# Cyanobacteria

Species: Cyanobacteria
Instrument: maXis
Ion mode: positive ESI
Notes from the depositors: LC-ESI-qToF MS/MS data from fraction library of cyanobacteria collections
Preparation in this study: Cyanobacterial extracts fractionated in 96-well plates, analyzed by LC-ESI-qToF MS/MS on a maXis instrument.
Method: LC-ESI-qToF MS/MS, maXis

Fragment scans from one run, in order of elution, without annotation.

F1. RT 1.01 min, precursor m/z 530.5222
strong (>30%): 530.5286
medium (5-30%): 158.9636 226.9509 362.9252 430.9208
weak (<5%): 159.9638 297.0884 325.0560 362.2000 398.9960 431.9235 489.2675 493.3838 527.5574

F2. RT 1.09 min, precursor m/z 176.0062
strong (>30%): 97.9935 101.0026 106.9992 116.0037 136.9998 146.0050
medium (5-30%): 98.9932 99.9906 107.9949 117.0026 124.9917 137.9977 141.9603 147.0074

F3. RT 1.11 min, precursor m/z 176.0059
strong (>30%): 97.9926 101.0028 106.9991 136.9999 146.0061
medium (5-30%): 90.9846 98.9937 116.0034 125.0093 134.9521 136.9352 137.0470 147.0032 156.9606

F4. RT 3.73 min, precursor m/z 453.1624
strong (>30%): 453.1644
medium (5-30%): 134.8357 178.9555 189.0219 205.9000 213.0205 266.1009 287.2354 357.1483 376.8945 389.6750 451.1511 451.2441

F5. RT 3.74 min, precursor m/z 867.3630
strong (>30%): 453.1649 454.1662
medium (5-30%): 273.9107 380.8500 455.1699 456.1664 502.5627 754.8156 770.6906 821.6786 822.9171 826.6154 830.7005
weak (<5%): 437.1957

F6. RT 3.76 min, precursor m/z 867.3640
strong (>30%): 453.1662 454.1673
medium (5-30%): 226.9526 437.1947 455.1721
weak (<5%): 438.1741 438.2082 445.1133 457.1827 662.7223 676.2975 784.4993 791.2704 796.8848

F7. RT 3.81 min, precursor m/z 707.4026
strong (>30%): 437.1921
medium (5-30%): 156.9569 252.9210 264.9336 344.8770 364.1678 419.1945 438.1916 439.1989 453.8231 561.0773 569.7619 585.6778 602.9952

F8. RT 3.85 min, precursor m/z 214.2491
strong (>30%): 214.2524
medium (5-30%): 109.9963 111.1160 121.8913 126.0016 137.1286 145.9457 146.0034 159.9757 164.0920 167.0867 176.0014 189.1258 198.0814

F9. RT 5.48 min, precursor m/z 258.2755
strong (>30%): 258.2768
medium (5-30%): 120.9878 133.1010 141.0843 155.1789 179.9634 181.0839 189.1588 195.9139 196.0142 197.9696 199.9461 216.9105 239.1480

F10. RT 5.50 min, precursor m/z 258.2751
strong (>30%): 258.2776
weak (<5%): 101.9437 125.1342 147.0759 170.0121 185.0453 196.9562 211.1251 218.0877 232.9468 240.2681 241.1160 245.1006 256.2641

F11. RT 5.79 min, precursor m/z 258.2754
strong (>30%): 258.2775
medium (5-30%): 123.9148 139.0514 154.0405 169.1179 176.9721 181.9500 195.0040 213.1484 217.1539 226.8927 236.1565 256.2957
weak (<5%): 189.1588

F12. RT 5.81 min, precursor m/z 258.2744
strong (>30%): 258.2774
medium (5-30%): 134.9580 170.9212 175.8693 177.1571 179.9764 190.9695 197.9496 199.1331 207.1712 216.9189 239.1546 239.2153 256.2969

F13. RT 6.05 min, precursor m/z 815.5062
strong (>30%): 815.5117
medium (5-30%): 132.9864 148.0816 158.9629 180.9633 199.1335 226.9428 233.9349 433.8808 535.9207 540.0294 578.8141 743.2618 768.9233

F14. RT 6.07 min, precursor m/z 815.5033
strong (>30%): 815.5120
medium (5-30%): 146.0925 193.1239 430.9378 618.8049 692.3071 718.3554 740.2258 741.8892 748.8010
weak (<5%): 177.1149 226.9503 710.4289 733.8335

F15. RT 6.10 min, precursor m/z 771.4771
strong (>30%): 771.4833
medium (5-30%): 226.9519 768.5377
weak (<5%): 175.1129 304.9051 360.0014 398.8874 430.9175 480.2650 530.1354 580.3428 715.6805 745.3526 769.5253

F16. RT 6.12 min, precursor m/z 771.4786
strong (>30%): 771.4866
medium (5-30%): 767.5367
weak (<5%): 133.0902 176.0782 220.9313 226.9526 336.1248 361.2019 502.9555 683.9175 684.2350 708.0919 729.1830 729.5970

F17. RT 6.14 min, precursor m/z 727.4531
strong (>30%): 727.4588
weak (<5%): 177.1047 213.1051 301.1774 302.2110 451.3377 461.8082 494.1656 523.0020 647.1774 648.7835 718.6770 723.5003 724.5096

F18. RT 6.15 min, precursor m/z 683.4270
strong (>30%): 683.4316
medium (5-30%): 597.3167
weak (<5%): 166.0929 170.0849 249.2123 265.9649 411.1809 458.1371 475.7877 506.9456 523.0840 621.9045 640.1786 679.4749

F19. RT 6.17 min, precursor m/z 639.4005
strong (>30%): 639.4078
medium (5-30%): 226.9562 254.1415 475.1676 570.2665
weak (<5%): 159.9788 270.9810 283.9331 304.1452 348.8996 360.8865 524.4193 553.3083 557.0967

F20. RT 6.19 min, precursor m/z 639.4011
strong (>30%): 639.4064
weak (<5%): 220.9288 248.2048 287.1482 308.9994 341.2019 359.2056 419.1866 439.1252 522.9521 554.3079 573.1547 615.3009 636.4601

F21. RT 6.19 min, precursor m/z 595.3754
strong (>30%): 595.3823
medium (5-30%): 131.0312 141.0513 184.1125 201.0628 216.0995 243.1178 325.2564 379.9189 398.7607 469.2030 504.8282 525.4037 593.4240

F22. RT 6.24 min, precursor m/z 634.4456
strong (>30%): 634.4502
medium (5-30%): 117.0854 133.0870 134.0853 170.0921 215.0176 253.0628 301.2006 361.0098 362.9210 430.9144 491.2907 617.4244 618.4256

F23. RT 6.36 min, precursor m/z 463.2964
strong (>30%): 463.3021
medium (5-30%): 337.1535
weak (<5%): 144.9975 155.0673 155.1044 227.0694 243.1287 285.0502 301.6917 365.1441 379.1814 409.0318 423.8401 452.7841

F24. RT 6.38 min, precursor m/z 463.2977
strong (>30%): 463.3021
weak (<5%): 127.1438 145.0744 168.0248 185.1265 200.0981 250.7258 288.2112 324.9224 333.0703 335.8659 373.2097 378.1593 461.2294

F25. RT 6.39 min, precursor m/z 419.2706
strong (>30%): 419.2748
medium (5-30%): 134.9999 227.2017 268.3004 284.2379 291.2400 293.1239 322.3622 327.1830 337.1036 349.1927 358.9337 400.7740 417.1439

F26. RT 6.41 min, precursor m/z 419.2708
strong (>30%): 419.2762
weak (<5%): 220.9450 269.1388 273.1569 285.1075 300.9062 303.1456 319.2179 333.1719 368.9002 373.2134 380.9782 404.7607 417.2160

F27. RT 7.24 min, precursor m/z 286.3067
strong (>30%): 286.3092
medium (5-30%): 284.3286
weak (<5%): 105.9512 141.9555 144.1025 164.9275 166.1670 189.1313 191.1403 199.1755 236.9123 268.3294 271.1735 284.1872

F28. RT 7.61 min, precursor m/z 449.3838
strong (>30%): 449.3869
medium (5-30%): 149.0204 198.1153 321.9156 357.8521 364.2929 378.2943 385.6974 387.9012 410.2926 411.2895 447.2664 447.3752 447.4428

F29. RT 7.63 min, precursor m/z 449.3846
strong (>30%): 449.3878
medium (5-30%): 363.2717 378.2982 447.2808
weak (<5%): 189.1397 242.9210 273.1800 304.8496 325.0909 376.7671 377.2999 381.6895 397.3069 403.7519

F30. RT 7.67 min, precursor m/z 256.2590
strong (>30%): 256.2617
medium (5-30%): 102.0883 171.9951
weak (<5%): 109.0964 113.1308 132.0695 186.1850 197.9834 207.1755 214.2217 252.7876

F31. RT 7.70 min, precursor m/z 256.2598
strong (>30%): 256.2617
weak (<5%): 102.0882 116.1054 125.1273 129.9864 180.1420 185.1343 187.0539 189.0792 189.1640 209.9060 214.1198 240.2632 248.1665

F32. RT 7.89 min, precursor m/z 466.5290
strong (>30%): 466.5328
medium (5-30%): 167.0329 235.1420 265.9633 265.9938 320.8701 389.2195 433.7566 463.2805 463.7859
weak (<5%): 214.9159 242.2842 399.8380 454.0984

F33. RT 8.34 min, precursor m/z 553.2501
strong (>30%): 553.2561
medium (5-30%): 129.9874 156.0730 226.9529 303.8256 419.1819 428.9412 438.9082 483.8883 519.9839 537.1385 550.6301 551.2385 551.3505

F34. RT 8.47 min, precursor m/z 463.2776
strong (>30%): 173.0777 216.9457 242.2822 246.0081 358.2251 377.1961 385.2325 394.2106 416.8056 423.1542 452.2808 461.2904 461.3332

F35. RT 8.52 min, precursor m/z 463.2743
strong (>30%): 258.8904 267.1569 327.9317 349.9029 386.2365 398.8313 414.8933 442.1615 461.2213 461.3624 461.4052

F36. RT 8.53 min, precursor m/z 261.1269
strong (>30%): 261.1286
medium (5-30%): 144.0692 172.1206 199.1420 203.1418 214.1230 217.8554 259.0763 259.1096 259.1374 259.2702

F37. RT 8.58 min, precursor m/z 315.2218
strong (>30%): 315.2243
medium (5-30%): 89.0965 160.8783 172.0944 178.1575 220.9331 231.9178 246.9078 248.8884 255.1699 272.0854 278.2428 295.2171 313.2058

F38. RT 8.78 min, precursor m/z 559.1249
strong (>30%): 301.2102 559.1308
medium (5-30%): 247.8970 269.0047 293.1993 294.1953 295.1930 302.2087 334.8412 363.7001 367.7844 419.1733 516.3266 556.3047

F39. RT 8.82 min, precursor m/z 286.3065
strong (>30%): 284.2924 286.3094
medium (5-30%): 132.9818 141.9534 184.9777 216.0527 217.1189 220.9340 231.1763 239.1453 243.2347 268.2974 284.1777 284.3340

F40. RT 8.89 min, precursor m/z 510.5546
strong (>30%): 510.5579
medium (5-30%): 134.9951 199.1474 254.2824 258.2827 283.3190 443.2337 492.5350 493.1652 493.3022 506.8326 507.3256 507.4511 508.3318

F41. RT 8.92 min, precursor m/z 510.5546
strong (>30%): 510.5569
medium (5-30%): 286.3090 507.3247 507.7990 508.3196 508.5395
weak (<5%): 111.1163 258.2797 289.1381 306.9057 373.2485 425.1163 446.2779 508.6590

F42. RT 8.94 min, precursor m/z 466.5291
strong (>30%): 466.5341
medium (5-30%): 463.2889
weak (<5%): 158.9657 242.2784 255.1354 265.9599 269.2459 329.1808 373.2139 393.8514 431.7407 463.1137 463.7870 464.3119

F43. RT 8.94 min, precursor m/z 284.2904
strong (>30%): 284.2930
weak (<5%): 115.9642 130.1259 144.1363 158.1487 224.9424 242.2393 258.2413 266.2507

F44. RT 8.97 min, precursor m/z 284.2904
strong (>30%): 284.2921
medium (5-30%): 121.0973 123.1174 169.1567 222.9971 237.2160
weak (<5%): 95.0896 170.1860 184.8828

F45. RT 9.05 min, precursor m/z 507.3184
strong (>30%): 209.0911 236.0740 240.2668 243.8713 243.9428 254.2883 282.3102 308.1530 413.6665 414.7724 437.2351 492.5447 505.4451 507.3194

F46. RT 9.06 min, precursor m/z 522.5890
strong (>30%): 522.5936
medium (5-30%): 129.9850 178.1151 270.3156 320.3746 320.8560 347.1685 386.9257 430.8969 455.2654 519.3481 519.4797

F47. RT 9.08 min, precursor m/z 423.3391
strong (>30%): 423.3434
medium (5-30%): 188.9042 220.9349 270.2762 288.9232 295.1897 341.0063 358.2285 381.2810 381.7631 390.2329 420.2827 421.2083 421.2500

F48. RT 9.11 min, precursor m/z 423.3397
strong (>30%): 423.3424
medium (5-30%): 172.0919 220.9362 280.8888 285.8777 288.9284 313.0145 340.1692 341.1904 353.2660 375.2272 377.3198 391.2090 420.2708

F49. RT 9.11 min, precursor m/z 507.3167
strong (>30%): 164.9175 254.2804 301.1771 385.0996 492.5450 493.5592 507.3196
medium (5-30%): 137.1755 220.9362 258.2698 261.0891 282.3128 463.8031 504.5525

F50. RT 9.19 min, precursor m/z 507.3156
strong (>30%): 282.3147 437.2258 492.5486 505.4592 507.3217
medium (5-30%): 187.0837 188.1006 226.9492 366.1941 373.9205 417.2319 482.4606 493.5602 505.2560

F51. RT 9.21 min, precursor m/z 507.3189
strong (>30%): 224.9181 226.9495 254.2811 255.2843 265.1049 282.3087 294.9538 301.1941 360.8022 362.9225 364.7790 437.2285 505.3284 505.4661

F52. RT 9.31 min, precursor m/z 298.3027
strong (>30%): 256.2616
medium (5-30%): 113.1077 165.1093 242.2391 251.1514 257.2673 258.2767 283.1651 284.9195 298.3071
weak (<5%): 280.2182

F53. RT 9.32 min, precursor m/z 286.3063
strong (>30%): 286.3079
medium (5-30%): 124.1676 141.9960 146.1191 150.9926 211.1193 220.9304 230.9825 268.3022 284.2933
weak (<5%): 284.3300

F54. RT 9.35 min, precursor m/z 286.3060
strong (>30%): 284.2918 286.3088
medium (5-30%): 108.1173 115.0719 165.0271 179.1790 187.1655 220.9374 223.7970 244.0636 269.3050 284.2474
weak (<5%): 196.0250

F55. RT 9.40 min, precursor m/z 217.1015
strong (>30%): 217.1042
medium (5-30%): 133.9266 137.0822 156.0454 215.1151 215.1873

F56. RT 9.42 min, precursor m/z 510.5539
strong (>30%): 510.5587
medium (5-30%): 254.2817 492.5432 507.8089 508.3329 508.5443
weak (<5%): 158.9604 255.2864 259.2783 286.3134 493.5507 506.3133 507.3190 508.3710

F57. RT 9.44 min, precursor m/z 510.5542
strong (>30%): 510.5573
medium (5-30%): 242.9218 254.2820 282.3130 492.5496 493.5473 507.3218 508.5461
weak (<5%): 186.0834 226.9432 319.0966 327.2004 507.7976 508.8732

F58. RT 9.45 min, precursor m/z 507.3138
strong (>30%): 178.9686 201.0788 254.2843 258.2790 270.3283 282.3159 284.2944 286.3128 437.2228 437.3532 504.7598 504.8090 505.1221 505.1817

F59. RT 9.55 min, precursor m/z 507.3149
strong (>30%): 216.0433 240.2764 251.1919 254.2548 254.2862 282.3159 286.3094 300.9901 395.2183 441.8727 463.2581 492.5557 504.8626 505.3353

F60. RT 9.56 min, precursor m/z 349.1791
strong (>30%): 167.9911 203.1418 281.9036 283.0778 292.0181 307.0009 307.2555 318.1838 346.3011 347.1704

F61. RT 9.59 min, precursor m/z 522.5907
strong (>30%): 522.5954
medium (5-30%): 195.0985 256.2650 266.2829 270.3143 381.2931 383.9366 388.7368 453.1659 475.9220 484.9262 485.8032 505.3332 519.3212

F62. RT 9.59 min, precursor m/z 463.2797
strong (>30%): 395.6900 463.2734
medium (5-30%): 129.0518 197.1165 226.9413 308.8242 347.0574 385.2442 393.2156 399.8661 421.2017 460.2437 461.0682 461.2940

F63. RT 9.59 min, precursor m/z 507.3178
strong (>30%): 152.1050 216.9282 226.9487 254.2855 255.2926 256.1376 256.2672 282.3144 381.1999 390.7840 437.2499 467.8025 492.5424 507.3214

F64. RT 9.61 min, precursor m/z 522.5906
strong (>30%): 522.5923
medium (5-30%): 99.1160 157.0841 162.8029 177.0516 185.0588 188.1010 226.9498 257.0974 417.2407 503.3137 519.3440 519.8657
weak (<5%): 389.8404

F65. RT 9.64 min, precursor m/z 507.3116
strong (>30%): 203.9086 243.1104 254.2820 258.2954 282.3141 282.3445 283.3155 288.9179 307.9783 433.2470 437.2422 437.3487 492.5661 504.3315

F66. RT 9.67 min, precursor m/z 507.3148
strong (>30%): 156.0704 207.1095 240.2735 254.2865 255.2911 256.2620 258.2786 268.2940 306.8966 322.1516 343.9093 437.2377 492.5413 504.4033

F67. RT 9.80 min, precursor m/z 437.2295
strong (>30%): 437.2355
medium (5-30%): 139.1430 233.0744 308.1391 320.8688 321.8662 325.8236 343.6988 374.2679 400.8378 401.9305 407.3033 434.2843 435.2057

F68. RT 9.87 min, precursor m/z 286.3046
strong (>30%): 141.0374 179.0998 216.9228 218.1058 219.9026 220.9307 233.8991 243.8822 245.0825 253.2192 268.2881 284.2912 284.3321

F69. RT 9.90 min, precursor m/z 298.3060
strong (>30%): 298.3092
weak (<5%): 99.8604 177.8630 184.8923 215.8888 226.9618 234.2061 234.9225 253.0793 257.2538 259.2849 276.7810 283.1771 296.1553

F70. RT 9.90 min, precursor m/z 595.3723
strong (>30%): 595.3811
medium (5-30%): 76.9520 173.0725 184.1070 258.9517 267.1249 271.0985 287.1378 303.1181 305.2043 506.5555 525.2824 526.2888 570.9597

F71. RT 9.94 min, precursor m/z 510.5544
strong (>30%): 510.5564
medium (5-30%): 254.2807 282.3118 286.3093 492.5502 507.3192 507.8035 508.5454
weak (<5%): 175.0651 256.2637 265.9510 283.3103 284.3075 441.2491

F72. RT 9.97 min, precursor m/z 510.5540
strong (>30%): 510.5596
medium (5-30%): 254.2818 507.3310 508.3137 508.5471
weak (<5%): 257.2438 282.3136 283.3222 306.8879 339.3874 422.4625 471.1002 492.5458 507.2834

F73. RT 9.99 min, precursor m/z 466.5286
strong (>30%): 466.5338
medium (5-30%): 265.9519 463.2989 463.7786 464.3028
weak (<5%): 111.0407 129.9950 173.0804 198.9624 242.2852 259.1247 411.2212 418.2293 463.6748

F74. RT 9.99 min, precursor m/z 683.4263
strong (>30%): 683.4319
medium (5-30%): 115.0849 120.0876 158.9606 227.9524 313.3177 343.1383 357.0697 388.8429 503.7999 613.3406 616.3279 680.4749 681.4359

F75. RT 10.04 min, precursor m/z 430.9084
strong (>30%): 226.9485
medium (5-30%): 158.9650 175.1021 182.8960 200.1372 228.9627 253.0692 331.1665 362.9209 389.8985 415.2498 428.2503 429.1609 429.3200

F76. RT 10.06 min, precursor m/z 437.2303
strong (>30%): 184.8841 186.8884 203.0627 237.1396 252.8831 320.8637 321.8624 356.2166 367.6631 395.3618 434.4455 435.2100 435.2874 435.3462

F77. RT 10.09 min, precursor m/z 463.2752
strong (>30%): 155.0678 226.9472 283.0987 337.1737 363.9596 371.2214 377.1970 393.2024 394.3063 394.3380 421.3088 429.3129 432.2832
medium (5-30%): 156.0757

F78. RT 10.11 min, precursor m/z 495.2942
strong (>30%): 495.2998
medium (5-30%): 226.9489
weak (<5%): 158.9589 265.9648 294.9342 362.9231 421.1936 426.8207 430.7236 453.7796 463.2719 484.3084 492.5473 493.5478

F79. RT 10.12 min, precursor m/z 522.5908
strong (>30%): 522.5984
medium (5-30%): 184.8863 474.3200 510.0826
weak (<5%): 306.9139 309.1846 320.8560 364.2095 388.8703 453.1533 475.3186 485.7901 488.3290 520.8282

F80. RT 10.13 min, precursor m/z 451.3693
strong (>30%): 413.2616 451.3732
medium (5-30%): 173.9952 231.0759 365.0946 393.1992 411.1801 412.2180 414.2647 423.2625 429.1837 431.3346 449.1964 449.2352

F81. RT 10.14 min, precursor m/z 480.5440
strong (>30%): 480.5500
medium (5-30%): 210.1196 413.2705
weak (<5%): 166.0849 190.9064 228.2630 254.2804 256.2960 270.3088 411.1277 414.2795 432.9069 441.2939 477.3143

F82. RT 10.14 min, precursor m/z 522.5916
strong (>30%): 522.5950
medium (5-30%): 451.3798 452.3714 478.0862 520.5851
weak (<5%): 158.9667 191.1485 270.3090 379.1813 383.2189 388.8435 390.8504 454.2252 479.4275

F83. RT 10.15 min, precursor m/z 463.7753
strong (>30%): 158.9653 188.0598 226.9495 242.2806 296.8677 315.1942 401.3076 407.0778 420.7275 430.9090 431.2643 432.2569 460.2602 463.7692

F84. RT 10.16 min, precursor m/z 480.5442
strong (>30%): 480.5483
weak (<5%): 140.0697 158.9581 165.0966 193.1270 194.0520 232.1214 256.3035 293.2034 296.3130 347.9073 411.7340 441.2921 460.4789

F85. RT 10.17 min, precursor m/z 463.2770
strong (>30%): 393.2102 463.2788
medium (5-30%): 141.1246 159.9735 219.9848 266.1337 282.2249 337.1623 342.0663 347.6697 399.2815 419.3169 455.2787

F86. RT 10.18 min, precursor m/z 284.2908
strong (>30%): 284.2946
weak (<5%): 112.1235 131.0403 136.9753 143.0273 149.1300 158.1162 170.1187 187.9757 195.1182 195.8696 195.9448 239.1484 282.1415

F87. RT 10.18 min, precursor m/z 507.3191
strong (>30%): 184.8885 282.3132 437.2348 507.3240
medium (5-30%): 254.2812 256.2581 259.1121 300.9772 371.1827 394.4522 414.7729 492.5563 505.2846 505.3224

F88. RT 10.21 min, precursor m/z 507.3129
strong (>30%): 107.0851 254.2818 255.2844 270.3188 272.7754 282.3147 308.8799 358.7751 413.0956 490.5522 492.5546 496.8143 504.2909 505.3227

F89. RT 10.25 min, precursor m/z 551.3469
strong (>30%): 551.3541
medium (5-30%): 186.0811 199.0944 254.1412 265.9682 270.3094 276.1523 282.3085 340.3564 385.1793 492.5565 495.5382 528.9910 544.7768

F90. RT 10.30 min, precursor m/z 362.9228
strong (>30%): 226.9495
medium (5-30%): 158.9619 158.9853 227.9609 252.8804 293.2011 294.2104 301.1420 316.1806 316.2337 317.1774 357.1440 361.1432 361.2322

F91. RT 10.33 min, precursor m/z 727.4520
strong (>30%): 727.4586
medium (5-30%): 226.8711 226.9497 268.9586 274.1407 301.2143 353.8376 455.2898 522.3858 631.9590 641.3350 672.8635 691.4474 725.4781
